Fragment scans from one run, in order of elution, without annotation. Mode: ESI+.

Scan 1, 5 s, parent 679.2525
mz	Intensity
243.094	0.01
337.104	0.52
338.107	0.11
339.108	0.01
365.136	1.00
366.139	0.24
367.141	0.04
391.090	0.02

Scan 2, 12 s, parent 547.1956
mz	Intensity
233.077	0.14
234.082	0.02
337.104	1.00
338.106	0.22
339.108	0.02
399.089	0.01

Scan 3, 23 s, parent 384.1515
mz	Intensity
104.053	0.53
156.066	0.40
164.070	0.62
168.065	0.64
182.064	0.77
200.091	0.50
212.074	0.70
216.087	0.80
230.085	0.38
248.095	1.00
299.106	0.95
300.110	0.21
329.116	0.25
347.127	0.58

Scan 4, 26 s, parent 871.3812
mz	Intensity
126.055	0.22
186.077	0.33
189.086	0.09
189.124	0.37
204.087	0.84
270.145	0.34
274.092	1.00
275.095	0.14
288.155	0.19
292.103	0.39
377.204	0.73
378.206	0.14
495.183	0.38
496.185	0.10

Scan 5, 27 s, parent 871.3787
mz	Intensity
126.055	0.29
186.076	0.39
189.088	0.13
189.123	0.42
204.086	0.83
270.145	0.43
274.093	1.00
275.095	0.15
288.156	0.24
292.103	0.43
377.203	0.83
378.206	0.16
495.181	0.44
580.283	0.13

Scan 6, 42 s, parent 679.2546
mz	Intensity
163.076	0.02
337.044	0.02
337.105	0.57
338.110	0.11
339.112	0.02
365.041	0.01
365.137	1.00
366.140	0.27
367.141	0.02
380.137	0.01

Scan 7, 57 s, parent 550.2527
mz	Intensity
167.034	0.02
188.072	0.06
189.077	0.02
205.099	0.01
229.119	0.03
233.078	0.17
234.081	0.02
300.125	0.02
337.105	1.00
338.110	0.26
339.077	0.02
339.111	0.03
407.057	0.04
409.046	0.02

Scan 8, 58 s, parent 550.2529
mz	Intensity
167.036	0.03
188.073	0.07
197.045	0.03
201.125	0.03
205.100	0.03
233.078	0.13
234.082	0.06
274.090	0.02
337.106	1.00
338.110	0.30
339.111	0.04
365.136	0.02
371.078	0.02
407.055	0.06

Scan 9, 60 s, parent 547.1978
mz	Intensity
188.071	0.03
189.081	0.02
215.026	0.01
229.118	0.01
231.172	0.02
233.079	0.18
234.083	0.02
274.090	0.02
337.106	1.00
338.109	0.20
339.111	0.04
381.172	0.01
399.187	0.02
407.057	0.03

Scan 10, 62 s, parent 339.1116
mz	Intensity
72.083	0.08
74.062	0.08
105.034	0.35
110.072	0.41
120.081	1.00
121.084	0.07
128.108	0.09
156.078	0.52
163.076	0.19
171.075	0.08
217.076	0.06
253.100	0.06
298.149	0.09
337.106	0.90

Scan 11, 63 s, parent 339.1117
mz	Intensity
72.082	0.13
105.035	0.23
110.072	0.56
120.081	1.00
121.084	0.13
128.107	0.13
156.078	0.72
163.075	0.27
171.077	0.10
285.137	0.07
298.151	0.07
303.146	0.09
324.169	0.10
337.107	1.00

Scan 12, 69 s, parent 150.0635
mz	Intensity
77.040	0.22
95.050	0.27
97.007	0.03
105.036	1.00
106.046	0.06
150.063	0.02

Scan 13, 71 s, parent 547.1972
mz	Intensity
233.078	0.15
234.087	0.02
337.106	1.00
338.066	0.01
338.111	0.22
339.114	0.05

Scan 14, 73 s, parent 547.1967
mz	Intensity
149.062	0.01
233.079	0.16
234.084	0.02
337.106	1.00
338.067	0.01
338.110	0.23
339.112	0.04
365.134	0.01

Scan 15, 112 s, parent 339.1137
mz	Intensity
105.035	0.28
149.058	0.05
163.076	0.21
337.050	0.04
337.108	1.00
339.114	0.04

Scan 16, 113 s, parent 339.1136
mz	Intensity
105.035	0.21
149.017	0.04
163.078	0.10
197.016	0.04
215.025	0.06
337.061	0.05
337.108	1.00

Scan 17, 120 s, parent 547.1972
mz	Intensity
204.093	0.01
233.080	0.14
234.083	0.03
337.107	1.00
338.112	0.21
339.115	0.03
399.086	0.01
446.270	0.01

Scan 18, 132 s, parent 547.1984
mz	Intensity
213.123	0.02
233.080	0.14
234.085	0.04
337.022	0.01
337.108	1.00
338.111	0.23
339.115	0.02

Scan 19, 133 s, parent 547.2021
mz	Intensity
149.061	0.01
233.081	0.11
234.088	0.02
337.108	1.00
338.112	0.22
339.114	0.03

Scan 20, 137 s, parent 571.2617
mz	Intensity
164.108	0.11
179.036	0.08
196.136	0.11
210.118	0.08
245.187	0.08
261.115	0.14
277.192	0.07
316.106	0.08
323.200	1.00
324.202	0.18
337.107	0.19
353.212	0.17
365.140	0.25
371.224	0.15

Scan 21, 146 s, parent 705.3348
mz	Intensity
126.057	0.18
167.035	0.24
197.045	0.18
204.087	0.22
213.126	1.00
274.095	0.60
292.106	0.28
365.140	0.58
366.144	0.22
410.179	0.33
412.195	0.28
440.191	0.47
476.212	0.18
494.220	0.23

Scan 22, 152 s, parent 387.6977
mz	Intensity
103.054	0.10
110.073	0.65
120.082	1.00
128.109	0.20
156.078	0.20
164.109	0.29
171.079	0.14
176.110	0.15
212.128	0.19
230.141	0.41
239.117	0.23
257.130	0.38
285.140	0.08
323.199	0.32

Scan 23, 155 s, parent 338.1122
mz	Intensity
84.083	0.30
86.097	0.38
105.035	0.29
214.130	0.13
215.024	0.13
338.113	1.00

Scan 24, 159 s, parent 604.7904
mz	Intensity
70.067	0.11
86.098	0.04
116.073	0.07
199.106	0.08
209.137	0.05
213.127	0.36
217.121	1.00
218.122	0.09
244.092	0.07
249.092	0.12
274.097	0.06
277.088	0.11
337.111	0.09
365.142	0.18

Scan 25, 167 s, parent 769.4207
mz	Intensity
196.136	0.20
219.137	0.19
277.194	0.38
305.190	0.45
307.206	0.53
317.190	0.32
335.201	0.68
404.262	0.32
434.274	0.29
523.320	0.84
524.324	0.23
535.319	0.26
553.332	1.00
554.335	0.35

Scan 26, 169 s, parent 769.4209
mz	Intensity
196.135	0.16
219.138	0.17
277.195	0.54
305.191	0.47
307.205	0.57
317.191	0.29
335.202	0.72
404.257	0.38
434.271	0.36
523.322	0.82
524.322	0.27
535.318	0.26
553.332	1.00
554.336	0.29

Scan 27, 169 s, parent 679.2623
mz	Intensity
243.096	0.02
337.109	0.53
338.112	0.11
339.113	0.01
351.138	0.02
365.057	0.02
365.141	1.00
366.143	0.23
367.148	0.03
391.091	0.01

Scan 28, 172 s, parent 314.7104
mz	Intensity
70.068	0.02
84.082	0.02
95.050	0.01
105.035	0.41
106.039	0.02
129.104	0.05
141.105	0.01
149.062	1.00
150.065	0.11
158.119	0.01
230.155	0.02

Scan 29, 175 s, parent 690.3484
mz	Intensity
116.073	0.04
213.126	1.00
214.130	0.11
248.097	0.04
301.124	0.04
311.109	0.06
329.122	0.14
347.132	0.09
394.187	0.03
424.196	0.08
442.207	0.05
460.218	0.03
478.230	0.03
636.316	0.04

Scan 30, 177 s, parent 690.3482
mz	Intensity
213.126	1.00
214.129	0.14
248.096	0.03
281.101	0.04
301.125	0.05
311.111	0.07
319.137	0.03
326.212	0.04
329.122	0.16
347.133	0.10
394.185	0.03
424.197	0.07
442.206	0.06
460.218	0.04

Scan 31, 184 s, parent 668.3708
mz	Intensity
196.135	0.20
213.127	0.32
227.179	0.15
277.194	0.65
278.200	0.16
305.191	0.40
307.208	0.26
309.189	0.16
325.217	0.15
335.199	0.14
422.271	1.00
423.274	0.29
434.271	0.17
452.283	0.48

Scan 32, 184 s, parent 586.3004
mz	Intensity
70.067	0.04
116.072	0.07
143.120	0.03
162.059	0.05
181.051	0.05
213.127	1.00
214.129	0.13
233.098	0.10
243.085	0.06
261.095	0.16
262.099	0.03
267.164	0.02
346.192	0.03
374.182	0.03

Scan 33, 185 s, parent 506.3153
mz	Intensity
164.109	0.24
194.119	0.19
196.135	0.19
212.131	0.58
230.142	1.00
231.144	0.14
248.152	0.28
277.195	0.73
278.197	0.13
305.190	0.23
307.206	0.28
325.216	0.46
422.271	0.36
452.282	0.17

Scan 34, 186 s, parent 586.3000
mz	Intensity
70.067	0.03
116.072	0.09
162.063	0.06
213.088	0.04
213.126	1.00
214.131	0.11
215.087	0.03
233.098	0.13
243.084	0.05
259.113	0.03
261.093	0.14
262.096	0.03
346.185	0.03
374.181	0.04

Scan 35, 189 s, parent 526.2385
mz	Intensity
116.073	0.03
130.067	0.05
132.084	0.07
144.083	0.07
159.094	1.00
160.096	0.08
187.089	0.06
203.088	0.04
213.127	0.28
238.103	0.04
266.096	0.04
351.141	0.16
352.144	0.05
368.165	0.05

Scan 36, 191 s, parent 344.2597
mz	Intensity
86.099	0.19
95.050	0.03
105.035	1.00
106.038	0.06
114.057	0.03
128.108	0.03
163.078	0.86
164.080	0.09
176.029	0.02
181.052	0.05
199.187	0.05
215.025	0.04
238.168	0.02
248.093	0.03

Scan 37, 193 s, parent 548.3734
mz	Intensity
86.099	0.01
89.061	0.01
133.089	0.02
149.063	0.02
213.129	0.04
233.082	0.16
234.086	0.03
251.183	0.02
285.065	0.02
337.110	1.00
338.112	0.14
339.113	0.02
489.121	0.01
503.311	0.01

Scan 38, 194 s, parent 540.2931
mz	Intensity
70.067	0.09
116.070	0.07
149.062	0.06
159.096	0.07
181.054	0.04
187.093	0.13
213.127	1.00
214.130	0.10
215.089	0.21
215.130	0.03
216.093	0.03
300.179	0.03
337.113	0.07
481.270	0.13

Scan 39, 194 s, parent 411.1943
mz	Intensity
151.053	0.15
175.051	0.04
189.065	0.03
198.116	0.07
215.026	0.03
217.065	0.04
220.075	0.04
220.115	0.03
221.059	0.28
234.091	0.31
235.096	0.05
262.086	1.00
263.088	0.09
280.098	0.08

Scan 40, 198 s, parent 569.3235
mz	Intensity
116.072	0.01
213.127	0.10
214.130	0.01
217.104	0.01
245.100	0.02
249.116	0.02
569.324	1.00

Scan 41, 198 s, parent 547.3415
mz	Intensity
87.046	0.03
89.062	0.22
131.074	0.02
133.088	0.35
134.092	0.03
177.114	0.08
233.082	0.16
234.081	0.03
249.117	0.02
337.110	1.00
338.115	0.23
339.119	0.03
545.206	0.02
547.347	0.02

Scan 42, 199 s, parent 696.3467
mz	Intensity
159.094	1.00
171.116	0.36
213.127	0.21
228.139	0.33
288.142	0.19
311.174	0.37
329.184	0.46
351.139	0.67
368.166	0.60
369.166	0.27
487.274	0.29
497.262	0.28
515.271	0.23
696.350	0.34

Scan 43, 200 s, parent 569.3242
mz	Intensity
70.068	0.02
116.073	0.06
146.065	0.05
174.060	0.02
213.126	1.00
214.129	0.11
217.104	0.09
227.088	0.03
245.099	0.19
246.100	0.02
249.116	0.05
323.204	0.03
358.186	0.03
569.324	0.65

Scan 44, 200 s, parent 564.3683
mz	Intensity
89.062	0.67
120.081	0.28
133.087	1.00
136.078	0.13
177.068	0.31
177.116	0.57
213.127	0.98
245.101	0.18
249.114	0.30
251.126	0.32
323.201	0.15
337.109	0.59
338.113	0.21
547.340	0.22

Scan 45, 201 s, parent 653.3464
mz	Intensity
213.127	0.02
337.110	1.00
338.114	0.20
339.117	0.03
653.347	0.87

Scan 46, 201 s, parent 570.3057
mz	Intensity
70.068	0.04
104.055	0.02
116.073	0.08
146.066	0.07
174.061	0.02
213.127	1.00
214.131	0.14
217.103	0.08
227.088	0.02
245.099	0.22
246.102	0.02
337.112	0.02
358.184	0.02
365.142	0.03

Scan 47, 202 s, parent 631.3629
mz	Intensity
87.048	0.06
89.061	0.14
99.046	0.06
125.060	0.06
133.088	0.18
155.073	0.10
177.115	0.06
181.053	0.06
206.089	0.07
213.126	1.00
214.129	0.12
305.123	0.10
337.111	0.06
629.327	0.14

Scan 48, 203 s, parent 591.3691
mz	Intensity
87.046	0.08
89.062	0.78
90.064	0.04
116.072	0.05
131.072	0.04
133.088	1.00
134.092	0.07
175.100	0.06
177.115	0.35
213.129	0.12
217.104	0.04
245.099	0.08
275.096	0.07
337.111	0.09

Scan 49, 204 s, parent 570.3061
mz	Intensity
70.068	0.04
104.055	0.02
116.072	0.06
146.066	0.07
174.062	0.02
199.094	0.02
213.127	1.00
214.129	0.11
217.104	0.09
227.089	0.02
245.098	0.18
246.100	0.03
330.186	0.02
337.110	0.02

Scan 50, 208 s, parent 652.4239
mz	Intensity
87.045	0.01
89.062	0.10
131.072	0.01
133.088	0.20
134.093	0.01
177.115	0.08
213.127	0.02
221.143	0.01
337.111	1.00
338.114	0.17
339.116	0.03
635.397	0.05
636.400	0.02
652.423	0.03

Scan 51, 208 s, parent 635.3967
mz	Intensity
87.046	0.08
89.062	0.56
90.066	0.05
131.073	0.05
133.088	1.00
134.093	0.05
175.099	0.03
177.115	0.39
213.126	0.15
221.143	0.04
291.124	0.03
321.134	0.06
337.113	0.09
635.394	0.07

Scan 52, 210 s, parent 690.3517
mz	Intensity
116.073	0.04
213.127	1.00
214.130	0.13
248.101	0.03
281.098	0.03
301.129	0.03
311.112	0.07
326.213	0.03
329.122	0.13
330.123	0.03
347.133	0.08
394.186	0.03
424.196	0.09
442.211	0.05

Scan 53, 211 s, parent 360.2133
mz	Intensity
83.052	0.09
86.099	0.09
87.045	0.06
89.062	0.19
99.045	0.13
105.035	0.63
111.045	0.07
133.089	0.13
149.062	0.10
163.078	1.00
164.082	0.08
181.056	0.05
245.076	0.06
277.104	0.06

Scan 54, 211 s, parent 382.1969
mz	Intensity
87.044	0.05
89.062	0.09
150.067	0.12
159.124	0.05
245.071	0.12
248.143	1.00
249.149	0.19
263.088	0.18
305.166	0.06
347.170	0.14
379.178	0.06
379.690	0.14
380.185	0.06
382.198	0.53

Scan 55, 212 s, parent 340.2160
mz	Intensity
73.032	0.17
86.101	0.13
87.046	0.07
89.062	0.35
102.069	0.08
105.035	1.00
106.037	0.05
133.088	0.18
149.062	0.08
163.078	0.93
164.110	0.08
184.138	0.06
263.089	0.06
338.117	0.27

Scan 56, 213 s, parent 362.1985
mz	Intensity
89.063	0.13
105.036	0.91
106.041	0.08
133.087	0.08
161.066	0.07
163.079	1.00
164.080	0.12
185.073	0.12
207.059	0.06
233.077	0.07
245.070	0.09
359.191	0.07
359.697	0.13
362.202	0.32

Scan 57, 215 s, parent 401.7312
mz	Intensity
89.061	1.00
99.042	0.46
111.047	0.53
133.089	0.97
149.064	0.89
215.026	0.62
251.084	0.58
261.138	0.43
305.165	0.59
347.176	0.54
379.190	0.78
391.201	0.58
393.217	0.59
399.313	0.55

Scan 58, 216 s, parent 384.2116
mz	Intensity
89.063	0.23
105.037	0.06
133.087	0.14
144.080	0.05
177.117	0.09
205.095	0.05
207.054	0.10
251.084	0.13
277.100	0.09
359.691	0.09
381.205	0.18
381.704	0.26
382.203	0.15
384.212	1.00

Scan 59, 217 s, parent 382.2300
mz	Intensity
89.062	1.00
133.088	0.68
161.067	0.41
174.078	0.37
177.115	0.33
207.059	0.48
218.102	0.31
233.073	0.52
251.086	0.65
262.131	0.34
277.102	0.59
337.178	0.29
359.190	0.56
380.249	0.75

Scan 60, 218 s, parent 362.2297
mz	Intensity
73.028	0.07
89.063	0.19
102.071	0.06
105.036	0.88
109.076	0.06
133.090	0.15
146.097	0.06
163.079	1.00
164.083	0.08
177.120	0.07
215.022	0.05
233.159	0.07
255.124	0.05
273.124	0.09

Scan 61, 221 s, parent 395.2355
mz	Intensity
73.032	0.16
89.061	1.00
120.084	0.14
124.083	0.17
133.088	0.83
135.071	0.23
144.079	0.15
149.063	0.16
177.116	0.35
215.026	0.24
231.142	0.18
236.095	0.33
277.147	0.55
283.031	0.16

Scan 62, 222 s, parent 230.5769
mz	Intensity
77.041	0.08
95.051	0.16
105.036	1.00
106.039	0.09
119.004	0.03
149.063	0.48
150.067	0.09
160.995	0.16
163.032	0.05
179.005	0.36
197.016	0.58
198.018	0.04
215.027	0.97
216.031	0.08

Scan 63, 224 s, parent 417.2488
mz	Intensity
73.032	0.09
80.056	0.11
89.062	1.00
102.070	0.11
105.036	0.30
124.083	0.14
133.089	0.86
144.079	0.10
149.062	0.68
177.115	0.34
197.015	0.08
211.099	0.13
233.083	0.14
247.087	0.11

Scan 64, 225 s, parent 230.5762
mz	Intensity
77.040	0.05
95.051	0.10
105.036	1.00
106.036	0.09
149.063	0.45
150.067	0.06
160.994	0.07
163.031	0.06
179.004	0.20
180.009	0.03
181.043	0.05
197.016	0.41
215.027	0.49
216.030	0.08

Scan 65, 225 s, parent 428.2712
mz	Intensity
73.030	0.19
80.057	0.11
87.046	0.15
89.062	1.00
90.065	0.10
102.069	0.22
105.036	0.10
124.083	0.25
133.088	0.91
177.115	0.23
197.018	0.07
215.025	0.07
233.078	0.09
425.232	0.15

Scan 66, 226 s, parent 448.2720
mz	Intensity
89.062	0.92
124.083	0.14
133.089	1.00
144.080	0.39
177.115	0.52
196.090	0.14
207.058	0.16
218.102	0.14
221.143	0.14
233.076	0.20
240.117	0.22
251.085	0.28
277.101	0.22
425.228	0.35

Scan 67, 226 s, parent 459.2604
mz	Intensity
89.061	1.00
128.109	0.28
133.087	0.75
151.077	0.35
177.116	0.45
193.068	0.26
213.170	0.30
215.023	0.36
233.083	0.35
247.092	0.40
249.152	0.47
251.086	0.27
267.060	0.27
285.069	0.33

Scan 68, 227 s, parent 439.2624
mz	Intensity
73.030	0.11
80.056	0.15
87.047	0.09
89.062	1.00
102.070	0.11
124.084	0.15
133.089	0.95
144.080	0.16
149.062	0.09
155.103	0.08
177.115	0.34
221.142	0.09
233.082	0.28
437.258	0.16

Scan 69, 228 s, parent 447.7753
mz	Intensity
89.062	0.72
124.086	0.21
133.089	1.00
144.081	0.19
161.069	0.13
177.116	0.70
196.092	0.16
207.055	0.16
218.105	0.15
221.142	0.14
251.085	0.23
277.101	0.22
285.074	0.16
425.233	0.30

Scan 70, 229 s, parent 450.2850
mz	Intensity
73.031	0.31
80.057	0.20
87.048	0.14
89.062	1.00
102.070	0.28
120.083	0.06
121.069	0.05
124.083	0.24
133.089	0.94
134.092	0.10
149.064	0.08
177.116	0.34
447.249	0.11
447.745	0.09

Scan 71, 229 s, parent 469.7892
mz	Intensity
87.047	0.10
89.062	0.88
102.070	0.12
124.083	0.11
133.089	1.00
134.092	0.13
144.080	0.27
166.092	0.09
177.115	0.49
221.141	0.11
240.117	0.10
251.086	0.18
277.100	0.16
447.246	0.14

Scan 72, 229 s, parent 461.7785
mz	Intensity
73.032	0.08
80.057	0.11
87.046	0.13
89.062	0.94
90.064	0.09
102.071	0.20
124.083	0.13
131.073	0.06
133.088	1.00
144.080	0.14
166.092	0.07
177.116	0.46
178.119	0.08
221.143	0.09

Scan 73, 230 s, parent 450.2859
mz	Intensity
73.031	0.26
80.057	0.25
87.047	0.14
89.062	1.00
102.071	0.22
124.085	0.33
133.089	0.76
134.093	0.08
149.064	0.12
155.103	0.10
177.116	0.11
197.015	0.07
215.022	0.08
407.063	0.07

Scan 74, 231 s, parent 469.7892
mz	Intensity
87.046	0.13
89.062	0.75
102.070	0.32
124.083	0.19
133.089	1.00
144.080	0.10
146.097	0.12
177.115	0.52
214.149	0.13
221.146	0.10
261.116	0.17
309.224	0.12
344.180	0.10
467.270	0.12

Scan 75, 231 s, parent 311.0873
mz	Intensity
92.052	0.17
108.047	0.33
127.052	0.03
141.056	0.03
154.064	0.10
155.072	0.08
156.015	0.42
156.080	1.00
157.083	0.06
173.062	0.07
218.027	0.08
230.084	0.04
245.108	0.12
311.087	0.21

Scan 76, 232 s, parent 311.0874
mz	Intensity
92.052	0.22
108.047	0.37
127.053	0.04
141.056	0.04
154.064	0.10
155.072	0.07
156.015	0.38
156.080	1.00
157.083	0.06
173.062	0.08
218.027	0.07
230.085	0.04
245.108	0.11
311.088	0.17

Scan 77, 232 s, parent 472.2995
mz	Intensity
73.031	0.20
80.058	0.31
87.047	0.12
89.062	1.00
102.070	0.39
124.083	0.34
133.089	0.95
134.092	0.08
146.098	0.08
177.116	0.31
196.136	0.09
214.145	0.10
309.222	0.13
469.258	0.08

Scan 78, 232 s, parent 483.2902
mz	Intensity
73.031	0.07
80.058	0.08
87.047	0.10
89.062	0.71
102.070	0.17
124.084	0.19
133.089	1.00
134.092	0.06
144.080	0.13
146.096	0.06
166.093	0.06
177.116	0.41
178.120	0.10
385.056	0.06

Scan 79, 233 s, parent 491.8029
mz	Intensity
80.056	0.10
89.062	0.75
133.088	1.00
134.093	0.10
144.080	0.38
166.093	0.11
177.115	0.49
221.144	0.19
240.116	0.10
251.084	0.12
262.128	0.11
277.103	0.10
283.183	0.08
469.260	0.12

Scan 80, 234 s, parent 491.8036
mz	Intensity
73.030	0.16
80.057	0.20
87.046	0.12
89.062	1.00
102.070	0.34
124.084	0.15
133.089	0.93
144.080	0.06
146.098	0.10
177.115	0.30
207.057	0.06
221.144	0.06
285.075	0.07
475.180	0.07

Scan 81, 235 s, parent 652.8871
mz	Intensity
87.045	0.02
89.062	0.08
133.089	0.12
177.116	0.03
213.128	0.03
261.136	0.01
311.087	0.02
337.112	1.00
338.114	0.20
339.120	0.03
349.191	0.01
393.220	0.02
437.246	0.02
481.269	0.01

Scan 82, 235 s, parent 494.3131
mz	Intensity
73.032	0.21
80.057	0.14
87.046	0.15
89.062	1.00
90.066	0.05
102.071	0.24
124.083	0.31
133.089	0.85
134.093	0.09
146.098	0.06
149.063	0.05
155.103	0.10
177.116	0.22
475.183	0.09

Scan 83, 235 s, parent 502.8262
mz	Intensity
73.030	0.07
80.057	0.13
87.047	0.10
89.062	0.92
102.071	0.13
124.084	0.11
131.073	0.05
133.089	1.00
134.091	0.07
144.080	0.13
166.094	0.05
177.116	0.40
221.143	0.10
501.275	0.07

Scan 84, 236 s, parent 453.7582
mz	Intensity
89.062	0.35
99.047	0.18
101.026	0.07
133.088	0.39
144.080	0.08
145.052	1.00
146.056	0.09
166.094	0.07
174.075	0.15
177.115	0.15
196.090	0.10
218.107	0.06
251.086	0.09
277.102	0.08

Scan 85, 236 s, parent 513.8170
mz	Intensity
87.047	0.12
89.063	0.73
102.069	0.10
133.088	1.00
134.093	0.09
144.081	0.30
146.097	0.08
155.102	0.09
166.095	0.16
177.116	0.63
221.143	0.12
251.083	0.09
277.103	0.08
462.266	0.08

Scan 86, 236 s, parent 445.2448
mz	Intensity
87.046	0.04
89.062	0.22
99.047	0.07
101.027	0.07
102.069	0.06
124.082	0.04
133.088	0.24
145.053	1.00
146.055	0.05
149.064	0.05
177.115	0.12
216.126	0.05
233.083	0.27
391.171	0.06

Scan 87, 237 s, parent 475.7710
mz	Intensity
89.062	0.26
99.046	0.13
124.084	0.06
133.089	0.36
144.080	0.15
145.052	1.00
146.057	0.08
174.075	0.12
177.116	0.23
196.089	0.10
251.086	0.08
299.146	0.35
300.148	0.06
425.234	0.07

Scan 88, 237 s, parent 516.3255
mz	Intensity
73.031	0.19
80.058	0.16
87.048	0.14
89.062	0.91
102.070	0.30
124.084	0.20
133.089	1.00
134.092	0.11
146.097	0.10
155.104	0.09
177.114	0.34
221.143	0.08
482.296	0.08
513.287	0.11

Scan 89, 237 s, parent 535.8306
mz	Intensity
89.062	0.67
102.070	0.08
124.083	0.10
131.074	0.06
133.089	1.00
134.091	0.07
144.080	0.32
155.102	0.06
166.094	0.25
177.115	0.52
188.109	0.06
221.143	0.20
277.102	0.06
283.182	0.06

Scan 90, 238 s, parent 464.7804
mz	Intensity
73.032	0.04
87.046	0.03
89.062	0.22
99.047	0.11
101.025	0.06
102.070	0.08
124.083	0.07
133.089	0.31
144.079	0.04
145.052	1.00
146.056	0.08
146.097	0.03
177.116	0.14
233.107	0.04

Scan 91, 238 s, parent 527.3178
mz	Intensity
73.031	0.05
87.046	0.13
89.062	0.76
102.069	0.13
124.084	0.17
131.074	0.05
133.089	1.00
134.092	0.08
144.079	0.17
146.097	0.06
155.102	0.07
166.094	0.07
177.116	0.38
221.145	0.10

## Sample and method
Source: Homo sapiens
Instrument: maXis
Preparation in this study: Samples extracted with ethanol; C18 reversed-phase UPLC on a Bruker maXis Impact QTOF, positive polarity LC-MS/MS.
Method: C18 RP-UPLC maXis Impact positive mode
Clinical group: healthy late preterm infant
Material: feces
Keywords: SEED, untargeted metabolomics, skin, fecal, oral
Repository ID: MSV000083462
